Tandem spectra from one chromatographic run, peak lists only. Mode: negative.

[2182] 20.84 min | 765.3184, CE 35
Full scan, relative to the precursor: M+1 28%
226.1353	21
322.2101	13
340.2028	24
341.2603	4
428.3699	13
429.3223	4
440.3528	6
508.3002	14
509.4836	5
520.2294	4
538.2720	98
539.3955	30
667.4126	100
668.4766	43

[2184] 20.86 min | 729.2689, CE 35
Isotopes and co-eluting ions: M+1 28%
423.2299	7
485.2679	13
570.3189	7
613.3505	13
614.3487	100
615.3558	24
667.3755	5
685.3051	4
711.3397	42
712.3223	12

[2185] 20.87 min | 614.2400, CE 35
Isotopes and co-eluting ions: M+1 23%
238.0875	10
255.1974	6
366.1609	4
384.2101	7
423.2623	14
441.2767	60
485.2746	100
570.4029	48
596.3271	6

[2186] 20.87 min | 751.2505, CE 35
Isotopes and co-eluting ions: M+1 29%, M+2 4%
463.3187	13
574.3370	5
591.3127	45
592.3111	29
635.3425	41
636.3182	56
689.2452	18
707.2372	100
732.6564	6
733.3178	15

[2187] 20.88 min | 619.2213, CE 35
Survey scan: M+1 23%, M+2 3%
445.2601	7
515.3320	5
539.2217	27
601.2444	100

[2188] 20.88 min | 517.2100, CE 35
257.1104	6
370.1714	7
388.2509	11
473.1955	9
481.2435	5
499.2952	100

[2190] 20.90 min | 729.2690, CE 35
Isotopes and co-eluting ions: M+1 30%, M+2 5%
423.2542	6
485.2954	12
570.3796	7
613.5760	19
614.3788	100
615.3334	24
667.2817	5
685.3703	5
711.3095	39
712.3456	12

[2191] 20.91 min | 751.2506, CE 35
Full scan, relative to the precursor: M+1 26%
463.3635	13
574.2690	5
591.3376	45
592.3393	24
635.3052	41
636.2975	58
689.4280	16
707.4052	100
732.5920	4
733.3536	17

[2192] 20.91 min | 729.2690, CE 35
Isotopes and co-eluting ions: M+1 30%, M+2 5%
424.3604	4
485.3642	6
486.4015	10
570.2974	4
571.3610	6
613.8703	8
614.6820	51
615.3759	100
616.3372	19
668.2794	7
686.3341	7
712.2933	49
713.4135	11

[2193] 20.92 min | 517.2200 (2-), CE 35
257.0657	6
370.2890	8
388.2882	13
473.2448	8
481.2518	4
499.3579	100

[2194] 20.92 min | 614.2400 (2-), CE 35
238.1021	10
255.0727	5
366.2258	4
384.3218	6
423.2603	13
441.2426	57
485.3422	100
569.3148	7
570.3201	59
595.2021	6
596.3685	7

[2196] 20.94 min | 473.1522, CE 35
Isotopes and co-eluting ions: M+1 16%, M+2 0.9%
229.1159	4
243.1457	8
313.2279	4
314.1778	11
357.3602	21
358.1847	100
411.1428	16
429.2665	7
455.1814	41

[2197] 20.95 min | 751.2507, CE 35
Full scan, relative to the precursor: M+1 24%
463.2718	9
574.3858	5
591.3247	41
592.3253	27
635.3248	45
636.3459	53
689.2783	17
707.2907	100
733.2650	20

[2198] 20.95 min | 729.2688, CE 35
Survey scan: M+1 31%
424.2840	5
485.2722	5
486.3013	8
571.3432	6
613.5754	5
614.5334	40
615.3329	100
616.3956	23
668.3961	6
686.2739	6
712.2818	44
713.3893	12

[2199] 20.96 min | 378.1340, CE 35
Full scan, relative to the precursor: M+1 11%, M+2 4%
128.0135	39
146.0310	4
205.0679	15
241.1189	15
249.0792	100
334.1490	8

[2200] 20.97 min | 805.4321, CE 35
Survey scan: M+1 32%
242.1599	5
263.1847	7
264.1820	9
281.1910	76
282.1959	12
304.3473	6
391.3790	6
394.4163	8
396.2401	8
405.2726	26
409.3224	33
410.3654	8
412.2570	25
413.2916	6
449.2445	36
450.4796	8
523.3011	36
524.3831	15
540.3796	49
541.4110	21
598.4123	5
660.4733	12
677.5567	28
678.4824	6
744.4833	9
761.5110	7
787.4882	100
788.4272	60

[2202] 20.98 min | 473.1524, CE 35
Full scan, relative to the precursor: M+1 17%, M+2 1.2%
243.0787	8
314.2504	11
357.3819	20
358.1930	100
411.1637	18
429.2990	8
455.1894	42

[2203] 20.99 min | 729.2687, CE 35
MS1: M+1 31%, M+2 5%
485.3135	5
486.3146	10
570.3234	5
571.3799	6
614.5124	35
615.3685	100
616.3548	19
668.3881	5
712.3006	43
713.2922	11

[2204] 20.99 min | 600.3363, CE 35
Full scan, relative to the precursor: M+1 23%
197.1874	12
241.2169	100
243.2702	26
244.2231	6
259.2116	8
340.3260	36
358.2565	6
408.4793	5
453.4235	16
469.2969	5
486.3925	8
538.2858	6
582.3642	42
583.4017	64

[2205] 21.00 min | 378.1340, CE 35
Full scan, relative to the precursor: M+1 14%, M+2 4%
118.0354	4
127.9525	40
145.9950	4
205.0922	20
241.1559	19
249.0940	100
334.1897	11

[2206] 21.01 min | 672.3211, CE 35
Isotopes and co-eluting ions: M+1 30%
255.2676	7
273.2088	9
336.3105	4
380.2042	8
398.3232	11
415.2526	9
470.2750	5
526.2652	8
585.5163	12
610.4498	11
624.3586	11
636.3758	12
642.4467	25
653.8184	5
654.4230	100

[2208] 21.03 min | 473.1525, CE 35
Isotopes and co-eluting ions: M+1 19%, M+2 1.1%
229.1884	5
243.1744	9
313.1422	4
314.2215	11
357.3604	23
358.1811	100
411.2025	19
429.2098	8
455.1640	46

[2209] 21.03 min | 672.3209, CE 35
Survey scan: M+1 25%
255.1712	7
273.1671	13
336.3972	6
368.1837	4
380.2504	9
398.2722	11
415.2277	17
470.3893	8
526.3620	7
567.3633	6
585.3481	11
610.3887	13
624.3347	9
636.3837	9
642.4048	25
654.3474	100

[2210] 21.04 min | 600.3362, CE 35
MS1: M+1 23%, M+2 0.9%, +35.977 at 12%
197.2383	13
224.1455	5
241.1772	100
243.2688	27
244.2885	5
259.2476	5
340.3102	38
453.4176	9
471.2253	4
582.2296	28
583.4399	56

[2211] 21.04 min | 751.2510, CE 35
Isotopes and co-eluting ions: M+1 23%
463.2632	10
574.2122	5
591.3157	44
592.3021	40
593.4051	11
635.3782	46
636.3189	81
637.2939	32
689.3242	16
690.2579	7
707.3060	100
708.3355	51
733.2663	19
734.2595	15
735.3570	5

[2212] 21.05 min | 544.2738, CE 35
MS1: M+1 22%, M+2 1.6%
241.1375	27
284.2297	10
353.3860	5
370.2319	14
397.2249	25
398.2885	6
415.2770	81
499.3247	10
502.3607	12
506.2176	6
526.3193	19
527.3201	100

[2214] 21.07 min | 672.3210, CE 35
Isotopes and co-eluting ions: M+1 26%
255.2525	6
273.2615	14
336.2231	6
371.1309	5
380.2510	7
398.2525	12
415.3729	14
470.2104	10
526.3040	9
567.4714	5
585.3512	13
592.4081	4
610.3418	10
624.3870	9
636.3537	13
642.3951	24
654.3593	100

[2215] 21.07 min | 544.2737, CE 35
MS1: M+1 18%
241.1830	30
284.2264	11
353.3015	6
370.2781	17
397.2574	26
398.3574	8
415.3499	85
499.3807	10
502.4559	11
506.3187	5
526.4184	22
527.3190	100

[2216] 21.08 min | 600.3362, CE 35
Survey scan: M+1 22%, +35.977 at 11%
197.1395	9
224.1234	8
241.1594	100
243.2688	38
259.2620	9
340.2748	57
453.4085	13
486.4073	8
564.2057	4
582.3912	27
583.4649	50

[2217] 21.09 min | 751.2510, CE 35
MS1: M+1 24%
463.3333	11
464.2282	4
549.3471	4
574.3792	7
591.2852	39
592.3116	45
593.3444	19
635.2992	46
636.3421	97
637.3201	33
689.2794	14
690.3074	9
707.3072	100
708.3967	60
733.2674	22
734.2877	22
735.2844	6

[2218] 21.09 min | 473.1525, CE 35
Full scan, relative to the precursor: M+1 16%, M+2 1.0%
243.0400	8
314.2011	9
315.1491	4
357.4021	17
358.1998	100
359.1886	25
411.1691	15
412.2894	6
429.1650	6
455.2040	37
456.2179	17

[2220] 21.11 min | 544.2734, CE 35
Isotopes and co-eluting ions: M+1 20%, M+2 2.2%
180.1603	4
241.2077	30
284.2194	15
353.3583	5
370.2703	18
397.3053	26
398.3540	7
415.3809	80
499.3372	6
502.4141	11
526.4598	22
527.3635	100

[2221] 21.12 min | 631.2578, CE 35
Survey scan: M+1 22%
369.3337	5
467.2044	7
595.3871	18
613.3144	100

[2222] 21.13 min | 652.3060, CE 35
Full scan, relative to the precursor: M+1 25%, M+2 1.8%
616.3297	5
634.3817	100

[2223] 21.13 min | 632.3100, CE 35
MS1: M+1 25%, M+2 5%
596.3474	10
597.3806	61
613.3157	18
614.4362	100

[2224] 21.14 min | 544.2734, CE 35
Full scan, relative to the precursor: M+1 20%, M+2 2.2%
241.1480	24
242.1437	4
284.1801	10
370.2458	15
397.3365	24
398.3108	10
415.2950	78
416.3120	15
502.3643	10
526.3167	15
527.3389	100
528.3719	22

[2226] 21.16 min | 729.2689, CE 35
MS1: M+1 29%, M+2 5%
423.2880	7
441.2679	6
485.3260	13
569.5482	4
570.4235	9
613.5668	25
614.3661	100
667.3240	7
685.3032	7
711.3124	40

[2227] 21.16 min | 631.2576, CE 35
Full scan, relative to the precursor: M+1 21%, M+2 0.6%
369.2272	5
467.2960	6
595.2637	17
613.2932	100

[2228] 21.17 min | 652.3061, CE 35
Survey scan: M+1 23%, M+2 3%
616.3724	6
634.3859	100

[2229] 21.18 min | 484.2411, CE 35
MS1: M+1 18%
227.2073	6
238.1664	5
293.2089	6
294.1985	5
337.2974	17
355.2742	100

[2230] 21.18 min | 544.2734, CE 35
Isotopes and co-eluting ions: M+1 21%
241.0813	19
284.1879	10
370.2238	12
397.2698	16
398.2735	11
415.3090	65
416.4009	15
502.3171	7
527.2105	100
528.3176	22

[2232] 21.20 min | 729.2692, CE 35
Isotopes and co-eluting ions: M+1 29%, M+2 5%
423.2895	6
441.3752	6
485.2612	16
570.4623	8
613.5081	23
614.3826	100
667.3998	7
685.4158	7
711.3235	42

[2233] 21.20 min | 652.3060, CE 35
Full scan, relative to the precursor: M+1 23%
616.3700	5
634.3881	100

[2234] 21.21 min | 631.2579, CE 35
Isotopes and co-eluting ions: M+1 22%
369.2569	6
467.3525	6
595.3410	17
613.2984	100

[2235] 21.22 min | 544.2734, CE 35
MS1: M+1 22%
241.1284	23
284.1865	11
370.2270	16
397.3124	21
398.3790	10
415.3218	73
416.3994	13
502.3697	9
526.4670	14
527.3648	100
528.3054	23

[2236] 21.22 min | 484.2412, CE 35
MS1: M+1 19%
227.1804	4
238.0757	5
294.1674	6
309.3182	6
337.2355	16
355.2651	100

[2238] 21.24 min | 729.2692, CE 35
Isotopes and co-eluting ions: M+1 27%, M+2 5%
423.3021	5
441.3667	6
485.3233	14
569.5399	4
570.3000	9
613.5368	23
614.3812	100
667.2636	6
685.2612	6
711.2985	38

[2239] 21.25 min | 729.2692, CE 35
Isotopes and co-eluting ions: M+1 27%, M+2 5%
423.2513	6
441.3177	4
485.2492	13
570.3221	7
613.4526	17
614.3616	100
615.4029	28
667.3469	5
685.3488	6
711.3168	40
712.3464	12

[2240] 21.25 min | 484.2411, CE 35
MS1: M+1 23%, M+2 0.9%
227.1577	7
294.3331	9
337.2418	14
355.2550	100

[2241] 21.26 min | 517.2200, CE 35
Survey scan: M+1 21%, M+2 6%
257.2072	5
370.1965	7
388.2721	12
499.3071	100

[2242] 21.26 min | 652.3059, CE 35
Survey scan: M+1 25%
616.3470	5
617.3889	4
634.4178	100
635.3691	52

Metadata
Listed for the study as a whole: food metagenome, blank sample
Instrument: LTQ-FT (Thermo Fisher Scientific)
Run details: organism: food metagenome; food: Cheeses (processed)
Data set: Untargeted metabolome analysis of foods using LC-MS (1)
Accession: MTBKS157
